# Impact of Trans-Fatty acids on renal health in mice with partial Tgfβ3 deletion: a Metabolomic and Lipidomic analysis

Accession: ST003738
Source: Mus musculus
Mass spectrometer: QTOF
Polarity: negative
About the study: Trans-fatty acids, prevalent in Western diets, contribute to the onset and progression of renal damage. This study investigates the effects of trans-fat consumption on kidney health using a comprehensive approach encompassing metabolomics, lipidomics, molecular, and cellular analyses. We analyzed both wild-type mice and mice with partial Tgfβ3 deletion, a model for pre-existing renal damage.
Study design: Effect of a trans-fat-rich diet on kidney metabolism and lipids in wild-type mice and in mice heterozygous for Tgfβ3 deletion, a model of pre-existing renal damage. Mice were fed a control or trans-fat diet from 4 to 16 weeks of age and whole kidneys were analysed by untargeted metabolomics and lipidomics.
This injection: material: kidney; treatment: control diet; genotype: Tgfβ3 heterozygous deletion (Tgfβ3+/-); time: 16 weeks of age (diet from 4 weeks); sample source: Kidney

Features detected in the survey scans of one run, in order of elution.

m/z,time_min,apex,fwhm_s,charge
287.222,1.03,1.2e3,9,-
166.920,1.05,2.6e3,30,-
343.249,1.05,2.4e3,10,1
236.105,1.05,2.3e3,5,-
221.154,1.05,2.2e3,6,-
195.139,1.05,1.7e3,7,-
220.147,1.05,1.6e3,4,-
235.926,1.05,1.1e3,24,-
290.091,1.06,2.1e3,16,-
346.056,1.06,2.0e3,56,-
348.096,1.06,1.6e3,14,-
172.960,1.06,1.0e3,23,-
275.890,1.08,1.4e3,22,-
181.065,1.08,9.8e2,15,-
261.873,1.10,1.9e3,26,-
365.165,1.10,1.2e3,7,-
164.928,1.11,1.9e3,65,-
151.897,1.13,3.8e3,71,-
163.897,1.13,1.7e3,43,-
532.268,1.15,1.6e3,20,-
544.966,1.15,1.2e3,38,-
156.997,1.15,1.1e3,53,-
681.960,1.15,9.7e2,74,-
135.902,1.16,3.3e3,51,-
152.903,1.16,2.8e3,74,-
196.894,1.16,1.0e3,73,-
200.955,1.16,1.0e3,39,-
309.207,1.18,3.9e3,6,1
371.207,1.18,3.0e3,5,-
120.938,1.18,1.2e3,29,-
540.274,1.21,1.5e3,17,1
393.114,1.21,1.3e3,15,-
387.287,1.21,1.2e3,5,-
259.022,1.23,3.3e3,71,-
516.274,1.23,1.5e3,17,-
313.238,1.23,1.4e3,23,-
411.106,1.23,1.2e3,14,-
230.854,1.23,1.2e3,27,-
295.138,1.23,9.7e2,10,-
159.894,1.26,1.2e3,38,-
335.223,1.31,3.2e3,15,1
247.857,1.31,9.5e2,44,-
61.989,1.33,1.7e3,44,-
359.223,1.33,1.7e3,14,1
594.963,1.33,1.5e3,145,-
279.196,1.33,1.0e3,7,-
269.212,1.38,1.5e3,11,-
307.158,1.40,1.4e3,6,-
333.136,1.43,1.9e3,6,-
1186.150,1.43,1.6e3,6,1
350.126,1.43,1.5e3,6,-
229.011,1.46,1.3e3,157,-
294.208,1.48,1.3e3,4,-
235.926,1.50,9.9e2,5,-
303.233,1.53,2.2e3,7,-
279.233,1.53,2.1e3,6,-
236.952,1.55,1.1e3,26,-
293.212,1.60,3.4e3,8,1
917.519,1.60,1.6e3,6,1
377.162,1.60,1.1e3,6,-
1230.173,1.60,9.5e2,6,-
983.993,1.61,1.9e3,176,-
271.228,1.61,1.9e3,8,-
184.003,1.61,1.4e3,21,-
181.064,1.61,1.0e3,15,-
317.212,1.63,1.2e3,7,-
341.210,1.63,1.1e3,7,-
394.152,1.63,9.8e2,4,-
323.169,1.65,2.1e3,17,-
440.151,1.65,9.5e2,5,-
255.233,1.66,3.4e3,7,1
248.081,1.66,2.7e3,58,-
279.164,1.66,2.7e3,9,-
485.140,1.66,2.0e3,17,-
241.070,1.66,1.0e3,14,-
492.354,1.66,1.0e3,6,-
221.155,1.68,2.2e3,6,1
250.145,1.70,9.8e2,6,-
343.228,1.71,2.5e3,17,-
277.185,1.73,3.6e3,6,-
183.012,1.78,3.4e3,9,-
197.028,1.78,3.0e3,12,-
379.157,1.78,1.8e3,8,-
410.162,1.78,1.1e3,16,-
248.583,1.78,1.1e3,39,-
198.035,1.78,9.5e2,13,-
529.306,1.80,2.2e3,7,1
393.172,1.81,3.5e3,13,-
573.332,1.81,1.5e3,6,-
281.249,1.88,2.0e3,8,-
498.262,1.93,1.5e3,5,-
331.027,1.95,1.3e3,27,-
522.261,1.95,1.0e3,6,-
619.289,1.96,2.1e3,7,1
361.167,1.96,1.1e3,7,-
378.158,1.96,1.0e3,6,-
148.901,1.98,1.4e3,59,-
352.856,1.98,1.3e3,65,-
235.925,2.00,1.3e3,134,-
180.916,2.00,1.2e3,8,-
421.227,2.01,3.7e3,7,1
317.212,2.01,1.4e3,5,-
291.200,2.03,2.8e3,8,1
206.989,2.03,2.4e3,35,-
180.900,2.03,1.0e3,95,-
408.222,2.03,9.6e2,6,-
303.030,2.05,1.3e3,118,-
531.274,2.06,2.5e3,8,1
386.237,2.06,2.1e3,6,-
410.237,2.10,2.0e3,7,1
183.012,2.11,3.2e3,8,-
393.172,2.11,3.2e3,7,1
343.228,2.13,1.7e3,6,-
478.292,2.15,1.2e3,12,-
538.316,2.16,2.8e3,12,1
225.005,2.16,9.6e2,23,-
299.259,2.20,2.2e3,11,1
664.300,2.20,1.5e3,7,1
279.233,2.21,2.8e3,20,1
656.319,2.21,1.3e3,21,1
640.300,2.23,1.2e3,10,1
768.427,2.23,1.2e3,19,-
630.321,2.23,1.1e3,9,-
698.389,2.25,1.3e3,12,1
362.238,2.26,3.5e3,7,1
236.953,2.26,1.2e3,32,-
688.382,2.28,1.2e3,12,-
687.335,2.30,1.3e3,9,1
622.253,2.31,2.3e3,6,-
624.203,2.31,2.1e3,7,1
669.201,2.31,1.7e3,7,1
328.237,2.31,1.3e3,18,-
623.197,2.31,1.3e3,6,-
766.414,2.31,1.1e3,14,1
701.353,2.31,1.1e3,8,-
644.233,2.31,1.0e3,4,-
571.289,2.33,3.0e3,9,1
614.248,2.33,1.3e3,7,-
600.203,2.35,2.0e3,8,-
645.202,2.35,1.9e3,8,1
696.376,2.35,1.3e3,11,1
196.038,2.35,1.2e3,9,-
616.248,2.35,9.7e2,5,-
145.898,2.35,9.5e2,84,-
598.253,2.36,1.9e3,8,1
590.248,2.36,1.2e3,7,-
636.257,2.36,1.1e3,11,-
599.197,2.36,1.1e3,10,-
552.309,2.38,4.1e3,11,1
283.264,2.38,1.7e3,12,-
680.318,2.38,1.6e3,9,-
694.393,2.40,2.3e3,17,1
681.381,2.40,1.5e3,16,-
614.342,2.41,3.1e3,12,1
353.211,2.41,2.8e3,15,1
305.216,2.43,1.7e3,8,-
632.320,2.45,2.4e3,11,1
616.301,2.45,1.9e3,10,1
151.923,2.45,1.8e3,15,-
680.378,2.46,4.1e3,13,-
592.299,2.46,1.4e3,6,1
709.253,2.46,1.0e3,12,-
301.932,2.46,9.6e2,101,-
162.893,2.50,1.7e3,515,-
225.917,2.50,1.0e3,188,-
606.339,2.51,1.3e3,14,-
256.012,2.51,1.0e3,136,-
469.284,2.53,3.3e3,8,1
726.419,2.53,2.2e3,14,1
146.956,2.53,1.3e3,16,-
557.289,2.53,1.1e3,9,-
256.934,2.53,1.0e3,50,-
513.310,2.55,1.6e3,7,-
557.335,2.55,1.1e3,7,-
407.188,2.56,1.5e3,8,-
271.228,2.56,1.1e3,10,-
720.409,2.58,3.5e3,21,1
388.253,2.58,1.7e3,7,-
536.299,2.58,1.1e3,7,-
596.356,2.60,1.5e3,16,1
526.293,2.61,3.9e3,9,1
550.254,2.61,2.1e3,7,-
551.197,2.61,1.3e3,6,-
692.377,2.61,9.9e2,13,-
552.202,2.63,2.5e3,7,-
550.315,2.63,2.0e3,8,1
597.201,2.63,1.7e3,8,-
642.363,2.63,1.4e3,10,-
542.248,2.63,1.3e3,7,-
724.368,2.63,9.7e2,11,-
608.354,2.65,2.5e3,7,-
417.212,2.65,2.4e3,19,1
196.038,2.65,1.1e3,9,-
339.988,2.66,2.0e3,124,-
256.236,2.68,1.7e3,13,-
626.363,2.68,1.4e3,13,-
947.609,2.68,1.2e3,9,1
653.302,2.68,1.2e3,9,-
706.392,2.68,1.1e3,22,-
714.414,2.68,1.1e3,26,-
